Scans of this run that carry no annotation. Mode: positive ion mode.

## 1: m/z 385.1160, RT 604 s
133.050; 11
147.066; 23
149.045; 105
163.060; 999
167.055; 10
181.071; 189
237.079; 53
281.051; 249
297.046; 44
299.061; 158
385.116; 37

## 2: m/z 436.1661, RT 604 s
162.869; 15
163.060; 140
165.057; 90
237.079; 863
238.079; 300
239.076; 999
292.939; 14
304.330; 16
309.796; 15
313.091; 21
357.861; 16
387.115; 34

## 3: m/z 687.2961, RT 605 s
147.117; 20
189.163; 11
198.992; 175
239.047; 21
245.094; 17
275.025; 14
331.086; 203
387.149; 626
519.110; 130
575.172; 717
631.235; 999
687.297; 260

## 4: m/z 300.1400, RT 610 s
97.107; 40
99.126; 36
124.053; 37
128.088; 37
142.172; 46
153.092; 71
169.080; 72
180.201; 55
182.059; 96
199.946; 47
205.183; 63
226.239; 101
240.181; 345
241.128; 34
253.991; 50
256.288; 43
258.321; 44
264.194; 227
268.155; 55
272.285; 242
282.161; 648
283.157; 999

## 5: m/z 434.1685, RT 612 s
237.012; 312
310.978; 10
383.810; 10
385.048; 999
415.316; 69
416.805; 317

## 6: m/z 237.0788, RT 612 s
85.112; 42
104.093; 590
109.131; 49
115.088; 39
123.012; 43
133.076; 89
137.164; 71
155.136; 48
160.123; 73
161.183; 47
162.162; 52
163.124; 118
171.202; 102
171.979; 70
177.184; 156
179.149; 114
190.918; 62
201.118; 73
205.196; 70
218.145; 85
219.111; 999
220.117; 67

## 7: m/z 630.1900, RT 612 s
122.938; 472
128.951; 426
131.041; 457
284.965; 594
330.094; 576
431.096; 663
435.498; 521
487.499; 498
491.208; 474
510.294; 999

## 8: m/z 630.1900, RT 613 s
222.971; 313
371.182; 353
372.182; 164
373.105; 751
378.193; 231
415.234; 184
445.227; 176
447.111; 351
494.009; 294
510.340; 699
526.325; 218
545.252; 571
571.495; 391
572.447; 206
575.112; 175
594.190; 300
595.157; 771
597.454; 227
598.468; 179
611.541; 431
612.510; 999
613.220; 698

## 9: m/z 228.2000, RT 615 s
95.021; 29
97.058; 32
109.023; 27
111.033; 13
115.052; 15
118.960; 13
127.057; 16
129.006; 25
133.012; 15
135.145; 16
137.032; 11
147.028; 15
151.156; 34
155.084; 18
175.076; 418
193.098; 999
193.928; 13
210.233; 215
211.132; 987
211.832; 18

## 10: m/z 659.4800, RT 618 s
221.113; 69
229.762; 42
243.113; 34
265.048; 40
333.906; 57
341.371; 49
353.272; 31
355.696; 98
377.676; 97
378.376; 32
385.295; 52
516.060; 52
525.010; 286
574.465; 35
596.561; 36
606.829; 57
607.490; 30
629.066; 84
641.497; 132
642.598; 130
650.915; 999
651.549; 316

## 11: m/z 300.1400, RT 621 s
95.051; 46
114.095; 70
120.955; 34
122.921; 44
127.004; 33
145.040; 50
177.143; 39
179.061; 46
185.082; 36
212.065; 43
239.944; 50
240.985; 35
242.224; 69
253.127; 37
254.256; 64
258.828; 94
264.013; 139
267.248; 45
272.011; 66
282.103; 750
283.185; 999
300.140; 867

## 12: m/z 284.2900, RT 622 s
97.044; 100
114.089; 60
122.043; 83
124.112; 163
137.085; 153
171.110; 62
178.018; 79
179.187; 80
196.182; 127
198.945; 88
200.013; 179
210.142; 194
213.137; 90
224.114; 266
226.230; 223
239.120; 100
240.072; 84
242.173; 138
249.242; 137
256.184; 60
266.310; 999
267.246; 475

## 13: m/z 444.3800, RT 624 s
106.019; 113
145.104; 208
163.060; 276
199.170; 120
300.145; 279
310.310; 209
322.817; 401
328.828; 194
341.017; 999
357.012; 449
359.029; 723
359.143; 392
386.182; 199
389.341; 120
406.869; 115
444.380; 985

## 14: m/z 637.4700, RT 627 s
221.087; 40
251.773; 63
309.349; 28
333.676; 36
341.209; 66
356.317; 30
377.763; 70
385.347; 42
400.291; 28
494.297; 32
502.870; 264
552.895; 28
577.362; 55
578.975; 27
581.164; 123
585.404; 35
606.841; 28
607.598; 30
619.351; 107
620.384; 77
628.856; 999
629.521; 345

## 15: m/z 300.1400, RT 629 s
97.101; 91
114.016; 29
124.080; 29
137.069; 140
170.202; 45
175.222; 47
192.089; 87
197.985; 76
199.120; 137
210.218; 117
211.055; 125
224.241; 338
225.076; 102
239.957; 445
248.157; 118
251.275; 122
254.267; 246
256.221; 133
265.288; 33
282.156; 999
283.043; 680
283.738; 70

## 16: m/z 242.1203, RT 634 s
81.036; 53
109.130; 44
110.107; 32
111.067; 78
118.980; 45
121.122; 52
122.145; 45
123.162; 93
128.060; 46
155.044; 71
156.107; 37
165.091; 44
169.155; 30
182.227; 389
184.152; 74
185.119; 49
200.084; 140
205.155; 39
206.122; 122
213.210; 55
224.252; 999
225.171; 486

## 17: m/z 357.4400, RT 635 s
209.078; 8
357.439; 999

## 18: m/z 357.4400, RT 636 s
112.926; 110
123.129; 159
136.986; 333
171.076; 117
181.155; 97
183.096; 157
197.098; 197
208.905; 435
225.053; 315
245.175; 145
265.117; 335
269.097; 376
279.292; 138
283.049; 688
297.236; 202
299.262; 122
311.275; 214
312.323; 157
315.297; 172
327.267; 107
339.212; 999
340.275; 322

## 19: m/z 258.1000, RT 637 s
96.005; 25
104.089; 80
128.060; 64
129.010; 33
135.093; 29
137.136; 44
183.164; 51
185.225; 89
194.240; 87
197.103; 80
198.180; 127
200.783; 23
202.132; 124
211.099; 100
212.251; 31
217.080; 29
222.158; 86
223.152; 136
231.251; 25
236.920; 42
240.098; 596
241.119; 999

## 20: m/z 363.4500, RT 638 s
109.053; 82
149.067; 72
181.073; 68
191.127; 87
195.009; 144
235.084; 79
241.181; 75
247.163; 138
251.233; 152
264.076; 75
275.178; 111
277.176; 81
303.211; 209
304.366; 90
305.191; 203
307.079; 405
318.286; 88
319.211; 92
327.122; 259
345.222; 999
346.167; 306
347.106; 77

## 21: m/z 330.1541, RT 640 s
88.125; 237
124.146; 29
137.020; 41
145.021; 44
165.121; 30
168.978; 49
183.165; 47
185.957; 165
198.090; 51
206.187; 27
207.102; 999
254.130; 32
256.234; 93
258.153; 42
268.264; 212
270.257; 51
271.259; 51
272.227; 88
289.216; 39
298.260; 600
312.257; 119
313.175; 315

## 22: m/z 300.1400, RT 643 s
159.136; 87
161.143; 81
166.103; 152
194.141; 108
196.071; 213
210.010; 66
216.049; 68
217.260; 170
223.107; 64
224.090; 131
237.117; 128
238.192; 249
240.280; 316
240.916; 241
256.218; 196
264.158; 139
265.124; 156
272.338; 75
277.148; 279
282.233; 544
283.122; 999
291.210; 199

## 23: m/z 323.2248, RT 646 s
108.942; 56
123.104; 135
137.067; 45
179.171; 77
193.171; 115
195.082; 49
207.017; 54
209.005; 214
223.135; 62
235.087; 150
245.182; 49
249.039; 55
261.135; 77
262.225; 97
263.167; 345
265.148; 214
277.177; 158
281.186; 63
287.235; 127
295.211; 64
305.137; 999
306.313; 53

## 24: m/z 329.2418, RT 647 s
94.987; 75
123.031; 131
137.142; 239
145.042; 62
181.015; 235
183.087; 266
186.064; 169
187.155; 105
197.080; 381
206.048; 84
239.147; 97
251.052; 117
252.955; 195
255.166; 691
268.272; 922
269.214; 67
271.236; 129
283.294; 226
288.147; 68
310.307; 71
311.279; 999
312.291; 346

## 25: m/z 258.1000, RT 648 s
83.066; 22
123.099; 20
128.051; 33
137.019; 81
146.078; 26
158.017; 54
169.068; 26
171.002; 69
181.169; 36
186.195; 47
196.980; 47
198.147; 156
199.990; 51
212.057; 138
213.187; 226
222.280; 105
223.247; 170
225.985; 42
239.240; 174
240.251; 475
241.174; 999
241.974; 52

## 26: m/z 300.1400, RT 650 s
106.041; 78
114.150; 84
122.096; 83
159.184; 80
169.051; 83
174.168; 97
194.117; 116
195.035; 120
197.163; 55
204.797; 73
213.013; 68
215.037; 102
225.173; 60
226.051; 69
236.106; 132
237.138; 68
240.199; 188
254.242; 229
265.266; 225
266.296; 66
282.124; 394
283.204; 999

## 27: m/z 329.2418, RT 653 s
98.984; 22
107.967; 6
123.041; 6
124.938; 6
137.057; 10
145.103; 7
181.084; 10
183.062; 19
186.058; 7
187.111; 7
197.079; 21
215.070; 9
216.073; 23
226.886; 112
255.120; 29
268.263; 47
283.262; 7
311.292; 6
312.295; 8
329.242; 999

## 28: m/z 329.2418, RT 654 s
123.055; 118
137.065; 260
181.085; 126
183.143; 151
185.875; 263
187.189; 190
196.992; 400
199.090; 78
219.190; 87
221.227; 83
237.133; 133
239.201; 89
244.975; 96
251.059; 150
252.997; 459
255.140; 582
268.204; 487
269.171; 309
270.248; 90
283.292; 144
311.249; 999
312.283; 487

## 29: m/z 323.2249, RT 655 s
109.142; 56
137.040; 49
179.140; 92
193.126; 52
195.149; 57
207.227; 97
209.213; 118
211.181; 77
235.252; 76
247.219; 57
252.827; 50
259.206; 68
263.116; 253
264.296; 67
265.309; 99
277.092; 85
281.193; 91
282.201; 48
287.273; 91
291.233; 79
305.246; 999
306.268; 83

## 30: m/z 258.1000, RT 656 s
95.022; 49
122.944; 51
126.081; 59
131.165; 63
152.104; 48
168.120; 144
177.005; 60
179.903; 45
184.197; 96
185.169; 50
186.033; 66
195.178; 48
198.114; 163
199.092; 45
214.161; 109
215.095; 155
216.213; 61
223.282; 291
230.209; 94
240.136; 963
241.179; 999
244.192; 105

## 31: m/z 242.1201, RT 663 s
96.047; 52
113.981; 39
136.995; 56
140.013; 41
141.117; 40
154.114; 116
156.078; 65
165.117; 63
166.160; 46
168.129; 104
182.026; 999
184.145; 61
185.065; 109
196.095; 63
200.075; 250
206.228; 92
207.211; 84
212.216; 54
214.106; 48
223.108; 121
224.089; 879
225.261; 438

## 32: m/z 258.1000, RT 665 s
88.094; 55
104.047; 67
106.024; 48
128.880; 69
165.056; 53
168.055; 47
174.137; 51
184.185; 60
185.088; 140
186.156; 49
199.159; 147
202.156; 139
212.071; 178
214.049; 125
214.812; 104
216.193; 86
223.190; 68
226.287; 100
239.201; 285
240.091; 902
241.035; 999
241.892; 58

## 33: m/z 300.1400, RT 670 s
112.900; 153
114.085; 118
158.974; 141
186.086; 63
199.048; 112
211.032; 63
211.853; 156
226.175; 78
239.876; 114
241.203; 164
241.953; 197
243.163; 72
246.215; 109
255.130; 173
257.982; 181
264.185; 210
265.287; 103
272.286; 126
277.240; 299
282.258; 401
283.136; 999
283.925; 115

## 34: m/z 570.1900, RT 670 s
163.013; 29
227.199; 21
355.323; 24
357.109; 28
371.042; 199
372.110; 88
372.997; 245
477.224; 107
478.257; 26
485.172; 46
505.049; 22
507.018; 29
509.332; 21
512.348; 26
514.551; 22
520.163; 89
521.006; 999
534.092; 22
535.261; 26
551.494; 92
552.474; 149
553.334; 257

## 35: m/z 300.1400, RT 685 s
129.012; 85
133.150; 45
155.127; 94
156.112; 32
166.096; 41
166.884; 85
168.103; 50
169.186; 36
177.064; 42
189.119; 104
196.134; 75
202.134; 41
211.060; 166
212.196; 101
216.184; 123
226.019; 101
227.217; 47
254.043; 32
258.243; 52
265.096; 251
282.231; 639
283.230; 999

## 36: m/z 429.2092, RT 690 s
164.982; 157
175.083; 64
253.253; 104
255.190; 73
267.303; 79
293.365; 58
317.077; 472
318.062; 93
318.951; 389
341.042; 999
342.085; 100
344.078; 209
345.091; 95
355.319; 75
359.083; 81
369.135; 136
371.224; 628
385.222; 78
397.332; 58
401.347; 101
411.265; 420
412.237; 120

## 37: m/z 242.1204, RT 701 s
98.046; 62
106.994; 31
142.853; 35
152.990; 27
154.067; 112
155.121; 35
156.086; 28
167.959; 40
182.095; 404
183.132; 42
184.129; 117
185.045; 35
196.116; 70
197.015; 62
198.038; 29
199.117; 40
200.036; 44
200.904; 38
206.200; 118
223.167; 32
224.069; 999
225.162; 465

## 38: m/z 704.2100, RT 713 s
222.922; 120
297.081; 95
299.069; 110
354.990; 127
356.090; 100
357.133; 218
371.101; 216
372.124; 125
373.050; 330
429.084; 127
430.065; 103
431.089; 427
445.046; 299
446.094; 266
447.073; 558
521.111; 129
619.322; 999
668.171; 200
669.092; 613
685.585; 117
686.460; 270
687.328; 226

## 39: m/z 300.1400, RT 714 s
109.114; 74
116.090; 51
135.831; 48
153.961; 75
163.047; 61
164.977; 87
174.137; 67
178.011; 48
209.002; 65
214.925; 66
223.164; 69
227.164; 64
236.861; 90
240.184; 115
256.069; 100
258.091; 53
265.008; 260
268.166; 169
272.287; 187
281.207; 72
282.229; 832
283.104; 999

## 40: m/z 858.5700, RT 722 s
543.111; 191
545.707; 167
560.106; 164
620.536; 235
668.482; 273
696.794; 163
722.378; 563
728.464; 187
738.485; 284
742.820; 257
760.321; 312
761.308; 600
765.131; 145
773.228; 852
773.951; 575
798.028; 389
799.274; 177
800.509; 264
822.345; 346
826.682; 311
840.556; 999
841.371; 936

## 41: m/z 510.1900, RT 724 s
163.061; 16
237.079; 999
238.080; 322
239.076; 737
311.098; 23
313.095; 35
461.134; 10

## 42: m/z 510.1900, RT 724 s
237.044; 170
238.037; 66
239.048; 170
311.142; 12
313.086; 31
459.250; 12
460.280; 54
461.090; 999

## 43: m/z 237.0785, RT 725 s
104.094; 999
105.103; 269
109.125; 79
121.123; 99
122.159; 98
122.995; 104
125.088; 70
139.086; 51
158.972; 80
163.024; 86
177.118; 320
179.188; 69
187.198; 48
189.083; 82
195.201; 145
196.039; 49
201.058; 67
205.144; 89
208.018; 59
209.098; 58
218.173; 244
219.181; 819

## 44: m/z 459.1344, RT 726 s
147.066; 12
149.045; 44
163.061; 194
181.071; 32
221.084; 115
237.079; 999
239.095; 32
266.999; 20
281.051; 59
285.010; 37
297.046; 12
299.062; 39
355.070; 113
371.065; 16
403.203; 14
459.137; 11

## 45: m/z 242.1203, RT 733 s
100.129; 93
102.039; 67
110.070; 57
122.084; 101
123.020; 132
124.042; 44
126.127; 59
139.052; 43
144.142; 67
171.080; 43
172.174; 70
181.219; 47
182.172; 522
182.992; 191
194.211; 71
197.239; 107
200.090; 184
207.130; 88
209.885; 55
214.148; 56
224.164; 999
225.156; 682

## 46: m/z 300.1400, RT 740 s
97.098; 86
106.094; 57
108.910; 25
121.104; 90
128.029; 47
143.117; 120
168.104; 72
217.907; 89
223.015; 217
239.143; 39
240.059; 154
242.117; 160
244.244; 503
245.079; 52
252.001; 28
256.203; 43
258.185; 35
264.214; 293
265.300; 79
268.185; 23
272.325; 109
283.191; 999

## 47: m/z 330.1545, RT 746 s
125.136; 41
144.993; 115
169.109; 33
186.079; 159
187.039; 41
198.071; 44
206.050; 35
207.098; 999
215.205; 39
244.982; 39
256.139; 42
258.092; 45
259.100; 30
267.257; 60
269.274; 171
270.099; 54
272.185; 175
283.217; 31
284.321; 36
289.251; 37
312.192; 226
313.126; 258

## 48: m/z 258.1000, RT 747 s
89.081; 140
104.117; 150
114.102; 58
127.048; 200
128.056; 92
162.074; 67
170.098; 135
171.222; 87
181.111; 83
197.164; 104
197.955; 197
198.974; 151
212.952; 135
216.223; 155
222.255; 67
223.192; 218
226.206; 58
230.260; 114
238.161; 58
239.270; 205
240.295; 841
241.097; 999

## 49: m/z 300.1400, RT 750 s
81.003; 31
100.035; 48
107.983; 38
114.067; 34
140.088; 69
149.145; 29
155.968; 37
168.126; 70
170.075; 70
187.189; 47
204.852; 24
209.062; 99
215.072; 130
227.197; 45
240.113; 70
241.023; 44
241.990; 41
257.140; 62
264.151; 79
268.198; 23
282.259; 403
283.197; 999

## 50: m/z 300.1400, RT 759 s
95.043; 154
109.045; 60
122.156; 90
135.029; 52
136.047; 70
137.001; 67
165.069; 107
198.033; 102
207.048; 159
212.207; 87
225.261; 84
239.901; 242
241.133; 80
242.078; 124
243.017; 70
245.156; 101
254.108; 123
265.005; 55
268.324; 54
272.020; 97
282.179; 822
283.205; 999

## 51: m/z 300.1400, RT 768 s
72.076; 46
77.086; 37
98.037; 36
114.117; 34
115.068; 35
121.053; 90
135.123; 59
139.103; 41
142.017; 61
164.864; 78
168.145; 96
195.125; 56
204.187; 76
215.179; 47
235.970; 195
237.085; 47
240.001; 77
243.203; 96
254.321; 68
282.188; 782
283.194; 999
284.008; 42

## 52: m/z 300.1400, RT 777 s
100.130; 91
116.115; 94
128.171; 121
138.028; 47
156.182; 84
166.830; 48
168.072; 116
184.093; 50
213.958; 43
227.171; 77
240.277; 81
241.190; 99
254.088; 45
256.070; 67
257.831; 136
259.046; 179
264.228; 178
265.203; 220
281.199; 43
282.252; 577
283.159; 999
291.866; 67

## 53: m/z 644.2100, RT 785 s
95.120; 442
102.904; 503
105.068; 487
277.725; 409
355.071; 573
357.067; 999
451.087; 426
496.840; 535
507.786; 463
522.870; 449
526.775; 436
547.526; 494

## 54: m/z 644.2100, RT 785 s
223.021; 84
224.053; 56
224.977; 72
355.111; 125
355.939; 109
356.993; 365
371.104; 223
372.132; 118
373.063; 330
445.059; 34
446.242; 73
447.120; 195
459.313; 71
579.062; 60
584.518; 42
593.434; 58
594.264; 151
595.083; 999
609.144; 181
625.242; 60
626.383; 96
627.373; 123

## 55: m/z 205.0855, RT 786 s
104.071; 108
205.086; 999

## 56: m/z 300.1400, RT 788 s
100.123; 93
110.971; 77
148.042; 41
150.979; 50
167.802; 108
175.097; 46
195.113; 43
205.141; 51
211.995; 168
225.101; 150
239.095; 66
239.931; 87
241.098; 203
244.223; 177
253.068; 142
254.022; 114
255.086; 63
257.948; 141
258.946; 63
277.112; 44
282.180; 993
283.190; 999

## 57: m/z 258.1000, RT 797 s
72.060; 40
102.085; 25
123.048; 38
136.927; 49
139.110; 85
142.177; 53
153.178; 30
174.130; 74
183.126; 33
186.217; 77
198.069; 95
198.966; 68
200.153; 42
208.200; 34
212.131; 42
213.170; 117
216.219; 210
216.915; 36
223.122; 319
239.262; 202
240.169; 538
241.079; 999

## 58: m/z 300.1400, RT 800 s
118.970; 47
124.915; 33
130.842; 52
137.058; 68
153.012; 49
155.941; 45
159.087; 55
179.172; 112
205.153; 31
212.214; 100
222.201; 37
239.097; 96
240.058; 68
241.286; 281
242.088; 72
254.204; 47
257.818; 70
265.249; 68
268.135; 63
272.230; 64
282.172; 267
283.194; 999

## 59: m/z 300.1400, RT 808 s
69.066; 45
99.052; 38
113.086; 63
114.094; 77
115.035; 42
117.108; 63
140.010; 56
165.036; 38
169.136; 92
199.044; 55
226.779; 99
237.122; 36
238.261; 35
240.235; 141
241.072; 117
255.308; 50
257.310; 33
264.228; 37
272.250; 64
282.348; 411
283.147; 999
284.003; 36

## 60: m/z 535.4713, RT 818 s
121.032; 128
123.053; 111
125.133; 24
135.017; 153
137.027; 72
139.045; 24
149.123; 67
151.026; 50
153.146; 30
165.099; 24
179.121; 25
191.133; 205
209.136; 687
235.289; 78
253.178; 476
265.230; 100
461.433; 121
477.176; 25
499.508; 40
517.476; 112
526.909; 51
535.467; 999

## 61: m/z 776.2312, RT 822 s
124.999; 50
149.044; 42
156.076; 26
184.073; 999
223.063; 63
233.798; 35
266.999; 46
281.052; 121
285.010; 127
299.061; 101
341.017; 107
355.070; 384
357.150; 50
359.027; 109
411.967; 30
603.496; 33
690.898; 29

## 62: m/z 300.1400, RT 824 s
106.107; 34
111.025; 54
114.152; 64
123.026; 63
142.090; 39
147.152; 33
168.087; 82
175.025; 40
185.114; 22
200.109; 52
201.070; 20
202.197; 85
210.999; 54
218.968; 141
229.064; 88
236.062; 31
237.026; 64
240.127; 225
248.184; 38
258.078; 39
282.191; 759
283.151; 999

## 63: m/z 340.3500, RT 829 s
97.133; 21
137.176; 16
150.084; 18
178.156; 19
185.214; 21
197.229; 16
200.168; 16
213.258; 27
214.227; 27
226.946; 32
228.205; 21
241.278; 32
242.272; 21
255.232; 19
256.266; 29
269.256; 21
270.192; 27
284.303; 25
303.263; 40
304.278; 73
305.284; 548
323.281; 999

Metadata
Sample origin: Homo sapiens
Instrument: LTQ Velos ETD
Material: blood plasma
Clinical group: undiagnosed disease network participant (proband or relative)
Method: LC-MS/MS lipidomics, positive mode
Data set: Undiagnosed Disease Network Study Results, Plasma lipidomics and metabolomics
